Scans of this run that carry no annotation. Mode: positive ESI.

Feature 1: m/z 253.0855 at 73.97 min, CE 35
strong (>30%): 151.0267
medium (5-30%): 128.9035 197.1129 225.2166 235.1535 238.2510
weak (<5%): 151.9843

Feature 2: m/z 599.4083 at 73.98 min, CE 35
strong (>30%): 507.4738 581.4250
medium (5-30%): 221.0500 281.2855 364.4321 377.4032 415.4558 441.3715 489.5114 563.5518
weak (<5%): 247.2191 553.1312 582.4269

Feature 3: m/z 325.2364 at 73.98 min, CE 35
strong (>30%): 215.1470 233.1707 268.2535 269.1828 307.3151
medium (5-30%): 149.1181 205.1571 235.2036 251.2546
weak (<5%): 121.1090 135.1165

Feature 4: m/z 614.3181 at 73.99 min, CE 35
strong (>30%): 569.7193 595.5861 596.4946
medium (5-30%): 284.2220 285.1367 313.1651 336.2383 365.7934 383.3531 411.3164 465.3008 484.4685 525.2850 555.5403 565.3558 577.5707 582.3149 583.7541 585.1171 597.5729 605.2655 606.0692

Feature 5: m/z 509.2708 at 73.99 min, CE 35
strong (>30%): 347.3087 473.3609 490.4495 491.4947 500.3139
medium (5-30%): 184.9046 227.2763 259.0492 264.3087 281.0455 282.2232 291.2632 311.2007 351.2946 374.3318 417.4720 427.4245 444.7551 446.2988 449.3123 453.4111 477.4241

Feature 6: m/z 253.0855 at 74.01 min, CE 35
strong (>30%): 150.9546
medium (5-30%): 129.0533 151.9762 225.0902 238.0844
weak (<5%): 197.0759 236.1378 239.0605

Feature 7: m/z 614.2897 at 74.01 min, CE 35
strong (>30%): 443.7742 581.5768 595.4280 596.3666
medium (5-30%): 265.2136 267.0169 303.2290 416.2689 445.5399 456.3518 465.4763 515.9318 550.4999 552.3946 553.5798 567.4965 577.6434 578.5173 582.2581 583.6140 590.2477 604.4928

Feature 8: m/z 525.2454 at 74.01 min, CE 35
strong (>30%): 289.3566 450.7319 489.1442 506.5907 507.4523
medium (5-30%): 279.3099 353.2528 357.1235 363.2208 375.3568 393.2700 405.4062 418.4520 425.1935 439.1322 459.1755 465.3380 467.3990 479.2539 501.2524 508.6094 516.0732

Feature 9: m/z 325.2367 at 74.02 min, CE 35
strong (>30%): 215.1218 233.1573 268.1476 269.1664 307.3043
medium (5-30%): 235.2558 247.2370
weak (<5%): 135.0430 149.0047 251.1888

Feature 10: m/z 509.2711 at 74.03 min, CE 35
strong (>30%): 347.3527 491.2188
medium (5-30%): 185.0946 297.3710 385.0754 401.1027 405.4117 417.3735 427.2953 446.3602 449.3789 451.4183 453.3433 468.0234 473.4332 478.7106 500.3845
weak (<5%): 259.2159 334.9338 415.3409 435.3229 465.2542

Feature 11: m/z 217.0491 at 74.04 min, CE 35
strong (>30%): 201.9785
medium (5-30%): 172.9948 188.9845

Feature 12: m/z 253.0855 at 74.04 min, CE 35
strong (>30%): 151.0011
medium (5-30%): 129.0576 152.0541 225.0653 238.0456
weak (<5%): 197.0976 226.1505 236.1384

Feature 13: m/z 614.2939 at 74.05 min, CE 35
strong (>30%): 595.3327 596.4009
medium (5-30%): 295.3156 325.2269 386.2131 413.1268 424.3859 431.7086 479.2335 509.1752 532.7006 539.4069 545.8586 567.3856 568.4579 569.4172 570.2657 577.9628 581.0721 582.1273 584.1630 590.4525

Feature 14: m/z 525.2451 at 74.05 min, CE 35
strong (>30%): 506.2665 507.4255
medium (5-30%): 220.9913 275.1180 289.2419 327.2824 373.1123 384.3841 387.4615 393.3221 395.2295 415.2799 437.3915 450.7309 465.1684 467.1805 469.3706 479.2635 483.2600 489.2636 493.3682 515.4150

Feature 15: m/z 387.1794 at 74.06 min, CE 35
strong (>30%): 263.0910 265.1871 281.1012 355.2823 369.3516
medium (5-30%): 118.9666 126.9788 137.0400 203.0854 233.0686 245.0056 254.8705 261.1722 297.2991 299.3624 326.3195 340.3083 341.3969 345.4133 351.3711 359.2006 378.1733

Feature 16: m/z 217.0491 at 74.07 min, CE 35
strong (>30%): 201.9897
medium (5-30%): 173.0859 189.0468

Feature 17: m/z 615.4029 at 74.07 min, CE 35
strong (>30%): 523.3961 597.4665
medium (5-30%): 221.1715 429.3843 505.3942 509.4268 524.4880 557.4767 579.5109 598.5865
weak (<5%): 363.3026 580.5607

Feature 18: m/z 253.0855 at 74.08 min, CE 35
strong (>30%): 151.0210
medium (5-30%): 129.0105 152.0408 197.1806 225.1476 236.1082 238.0781 239.1154
weak (<5%): 167.0444 169.1964 211.2161 226.1640 251.0600

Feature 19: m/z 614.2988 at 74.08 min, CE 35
strong (>30%): 466.7788 553.2509 569.4145 578.1297 595.2515 596.3322
medium (5-30%): 257.7710 345.1647 368.3243 410.3301 429.3774 431.9564 433.9110 462.2029 467.5737 491.4130 498.7025 505.7426 521.9403 565.9353 581.1536 598.8856

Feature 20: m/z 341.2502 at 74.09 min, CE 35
strong (>30%): 323.3069

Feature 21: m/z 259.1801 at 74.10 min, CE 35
strong (>30%): 144.0251 160.9829 242.2339

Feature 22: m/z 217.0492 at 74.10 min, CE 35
strong (>30%): 201.9872
medium (5-30%): 172.9734 189.1036

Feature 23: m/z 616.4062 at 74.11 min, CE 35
strong (>30%): 523.4081 524.4366 597.5038
medium (5-30%): 221.1845 287.1808 389.4279 417.3749 505.3333 509.4280 557.4889 579.5311 598.4993
weak (<5%): 209.1696 363.3746 411.3652 429.2363 506.4399 580.6049

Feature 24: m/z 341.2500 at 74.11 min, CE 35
strong (>30%): 323.2330
weak (<5%): 296.3687

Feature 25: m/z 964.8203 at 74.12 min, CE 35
strong (>30%): 801.2173 946.1718
medium (5-30%): 403.2925 419.2117 629.2180 664.6469 738.5085 747.6936 754.5016 759.4240 764.1671 795.2164 802.4205 808.8110 813.6480 818.1146 866.4543 900.3586 902.5002 922.4724 947.2269 948.1047

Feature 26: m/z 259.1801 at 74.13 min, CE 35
strong (>30%): 144.0319 161.0520 242.1564

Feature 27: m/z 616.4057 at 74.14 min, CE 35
strong (>30%): 523.4341 524.5457 597.5081 598.4764
medium (5-30%): 221.0699 248.9305 287.2667 310.3772 389.2975 429.4057 505.4311 509.5453 541.4777 557.5113 579.4745
weak (<5%): 233.2635 311.3049 363.4299 580.5764

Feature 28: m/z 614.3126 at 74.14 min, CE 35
strong (>30%): 585.6360 591.3192 595.3350 596.3004
medium (5-30%): 319.3140 328.3034 349.2614 351.3992 369.2009 415.3533 431.2175 445.2035 469.0962 490.8252 535.5408 553.5622 559.7651 567.4238 581.1760 584.3619 590.3745 605.6108

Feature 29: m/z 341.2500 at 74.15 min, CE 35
strong (>30%): 323.2527

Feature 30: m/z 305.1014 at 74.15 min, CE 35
strong (>30%): 202.9881

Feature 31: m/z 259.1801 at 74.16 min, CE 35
strong (>30%): 144.0302 160.9959 242.1497

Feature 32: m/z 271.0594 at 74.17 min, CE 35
strong (>30%): 128.0605 144.0175 152.9969 253.1615
medium (5-30%): 120.9433 142.9634 145.0668 157.1778 159.1871 161.0060 171.0682 187.0507 197.1245 203.1481 211.0466 215.1980 225.1277 229.0748 235.0971 239.1454 243.2017 262.1559

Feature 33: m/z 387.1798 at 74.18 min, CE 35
strong (>30%): 127.0374 233.1098 263.0978 265.0735 281.1033 355.2632 368.3344 369.2122
medium (5-30%): 119.0471 137.0325 145.0676 207.1164 239.0341 242.1320 245.0982 260.9603 273.0507 299.2349 340.3713 341.1075 351.1523 378.3723

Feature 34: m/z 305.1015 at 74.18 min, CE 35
strong (>30%): 203.0110

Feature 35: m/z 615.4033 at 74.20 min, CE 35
strong (>30%): 523.4521 597.5182
medium (5-30%): 221.2004 389.3113 429.4766 505.3651 509.4164 541.4606 557.6359 579.5198 596.8262
weak (<5%): 287.3144

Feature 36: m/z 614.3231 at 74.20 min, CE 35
strong (>30%): 567.8015 595.4909 596.3583 597.5071
medium (5-30%): 379.3594 397.8530 441.1797 461.3586 469.2287 483.1981 493.5591 507.1230 509.2261 539.4388 543.4625 554.5220 555.3752 569.6253 583.4821 587.4615 590.7134 605.0945

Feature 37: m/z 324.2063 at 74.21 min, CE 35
strong (>30%): 268.1821

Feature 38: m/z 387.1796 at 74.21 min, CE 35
strong (>30%): 263.0747 281.1687 368.4396 369.2812
medium (5-30%): 119.0545 127.0342 171.0940 233.0865 239.0903 245.1990 265.1004 301.1796 315.1703 323.1868 327.0943 338.8146 341.2828 351.2009 355.2524 357.9857 359.3920 378.0469

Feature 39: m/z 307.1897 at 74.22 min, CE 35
strong (>30%): 289.1619
medium (5-30%): 205.0501 271.2571
weak (<5%): 159.0957 233.1426

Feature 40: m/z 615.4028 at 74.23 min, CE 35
strong (>30%): 523.4721 597.4763
medium (5-30%): 221.1286 287.1822 389.3309 505.5512 509.5754 541.4466 557.5840 579.5648
weak (<5%): 363.3193 377.2867 407.2298 411.4707 457.4280 596.3865

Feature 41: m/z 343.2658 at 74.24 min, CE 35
strong (>30%): 325.4003
medium (5-30%): 324.7075
weak (<5%): 307.3627

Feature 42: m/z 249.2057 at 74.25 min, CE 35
strong (>30%): 173.0438 234.0593
medium (5-30%): 114.9380 117.0329 189.0894 193.0818 203.1362 207.1703 220.9388 230.9899
weak (<5%): 178.8683 190.8712 207.9990 213.2306

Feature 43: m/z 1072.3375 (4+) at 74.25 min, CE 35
strong (>30%): 908.9235 1042.0519 1235.0183 1292.8877 1321.9460
medium (5-30%): 409.2103 579.6119 778.5305 779.3040 795.7245 799.6047 844.9381 909.8572 950.0331 1055.8750 1226.2437 1235.9351 1301.0531 1381.8408 1446.2706 1734.3129 1816.6975

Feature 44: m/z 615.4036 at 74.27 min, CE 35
strong (>30%): 523.4491 597.4786
medium (5-30%): 221.1331 247.2855 417.4110 505.4412 509.4285 541.4905 557.5703 579.4679 596.5455
weak (<5%): 287.2856 364.3058 389.4495 429.4551

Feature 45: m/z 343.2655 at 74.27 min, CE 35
strong (>30%): 325.2366

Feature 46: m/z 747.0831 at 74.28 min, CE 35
strong (>30%): 728.3979 729.3160
medium (5-30%): 296.2481 311.0404 453.7349 510.4971 513.3651 520.8145 521.6581 584.3495 591.1596 595.1766 601.7394 603.5580 608.7288 612.7782 626.3308 658.5873 665.2527 675.4421 688.5208 710.4193

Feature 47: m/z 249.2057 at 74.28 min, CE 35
strong (>30%): 114.8885 172.9543 231.0644 234.1020
medium (5-30%): 100.9920 117.0324 175.0177 189.1189 191.0752 193.0410 203.1665 207.0101 207.9915 213.2703 221.0783

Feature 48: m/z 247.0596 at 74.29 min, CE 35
strong (>30%): 231.9771

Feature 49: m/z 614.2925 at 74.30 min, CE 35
strong (>30%): 553.5845 578.0460 582.2945 595.4709 596.2057
medium (5-30%): 299.2584 311.2592 318.1544 329.3101 341.0999 394.1855 423.0496 426.8179 480.1709 554.5192 556.4188 580.6692 581.4190 591.1373 597.1016 599.6089 607.0222

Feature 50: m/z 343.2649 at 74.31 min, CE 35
strong (>30%): 325.3139
medium (5-30%): 324.4011
weak (<5%): 307.3338

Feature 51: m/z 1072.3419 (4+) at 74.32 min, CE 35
strong (>30%): 1006.9863 1225.6846 1235.3486 1292.7729 1322.1417
medium (5-30%): 322.4375 409.3327 797.6312 800.4144 836.3260 843.8589 844.6038 916.8123 1054.9397 1107.9216 1445.6329 1538.2794 1548.1324 1612.9786 1736.4193 1817.2009 1891.8811

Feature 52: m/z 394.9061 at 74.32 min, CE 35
strong (>30%): 377.3365
medium (5-30%): 146.9881 154.9977 321.0663 337.0542 349.2520 353.2181 359.3644 376.2643

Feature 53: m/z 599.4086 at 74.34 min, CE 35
strong (>30%): 507.4872 581.5208
medium (5-30%): 221.1883 281.2443 292.0737 493.1498 563.1575 580.5516
weak (<5%): 235.1742 391.3892 416.7776 427.3214 441.3754 589.8314

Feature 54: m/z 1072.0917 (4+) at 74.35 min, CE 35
strong (>30%): 409.2280 508.4315 553.8109 571.2070 773.6129 792.7759 795.6273 844.1838 885.5679 889.9893 980.9252 1054.6587 1195.4092 1235.2021 1258.7509 1442.1539 1504.8430 1961.5525
medium (5-30%): 515.2773 735.2146 771.6542 1300.6277

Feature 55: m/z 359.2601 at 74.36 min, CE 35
strong (>30%): 341.3094
weak (<5%): 202.2225 265.2050 318.1685 323.2912

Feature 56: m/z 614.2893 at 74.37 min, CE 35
strong (>30%): 595.4512 596.3105
medium (5-30%): 302.1313 324.1735 422.2669 442.3288 446.4230 458.3476 475.1786 483.3860 485.4285 520.8990 525.6165 554.3919 568.2524 576.9893 578.3991 581.1820 582.2808 583.8330 590.9348 602.0761

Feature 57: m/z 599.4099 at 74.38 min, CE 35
strong (>30%): 507.4019 581.4993
medium (5-30%): 203.0389 221.1313 225.0946 281.2642 311.3257 377.3848 441.2806 563.5353 580.7880
weak (<5%): 189.1239 223.1124 259.3192 292.3156 299.1146 373.1561 415.2963 423.4315 489.5056

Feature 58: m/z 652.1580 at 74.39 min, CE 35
strong (>30%): 271.0596 519.1375
medium (5-30%): 272.1248 433.0793 520.2531 565.1152 633.3937

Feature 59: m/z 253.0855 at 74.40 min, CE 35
strong (>30%): 150.9804
medium (5-30%): 129.1008 140.9513 151.9542 167.0477 225.0407 235.1221 237.8226

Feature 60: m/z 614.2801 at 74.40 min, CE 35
strong (>30%): 581.1860 595.3979 596.5161
medium (5-30%): 205.1758 253.2625 350.0595 384.1468 444.8895 449.4388 471.2028 479.5576 480.3033 521.5398 552.7691 553.7474 569.4510 570.0690 573.1853 581.8078 582.4666 586.5845 610.6497

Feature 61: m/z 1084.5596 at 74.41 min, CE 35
strong (>30%): 775.4397 922.5500
medium (5-30%): 757.6387 793.4459 847.6683 904.6166 937.5176 955.4393 1009.5325
weak (<5%): 597.3612 677.4016

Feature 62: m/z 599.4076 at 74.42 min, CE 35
strong (>30%): 507.4442 581.3506
medium (5-30%): 207.1892 221.1599 277.2265 281.2955 292.2042 299.2271 345.2621 355.3284 359.2374 371.2606 441.3221 525.2975 563.4952
weak (<5%): 233.2956 247.2042 249.2762 273.3279 353.3090 567.4905 583.2800

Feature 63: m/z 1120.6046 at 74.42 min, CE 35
strong (>30%): 575.8562 778.2517 939.6302 973.6470 976.4652 1073.4575 1102.3583
medium (5-30%): 356.2482 462.1926 513.8523 729.0319 793.6911 811.0748 817.7119 847.1613 856.4434 937.2167 957.5505 1034.3933

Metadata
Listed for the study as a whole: Petroselinum crispum, blank sample
Acquired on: LTQ-FT (Thermo Fisher Scientific)
Sample: cultivar: Paramount; treatment: cultivation shelf grown; organism: Petroselinum crispum
Title: LC-MS analysis of parsley
Repository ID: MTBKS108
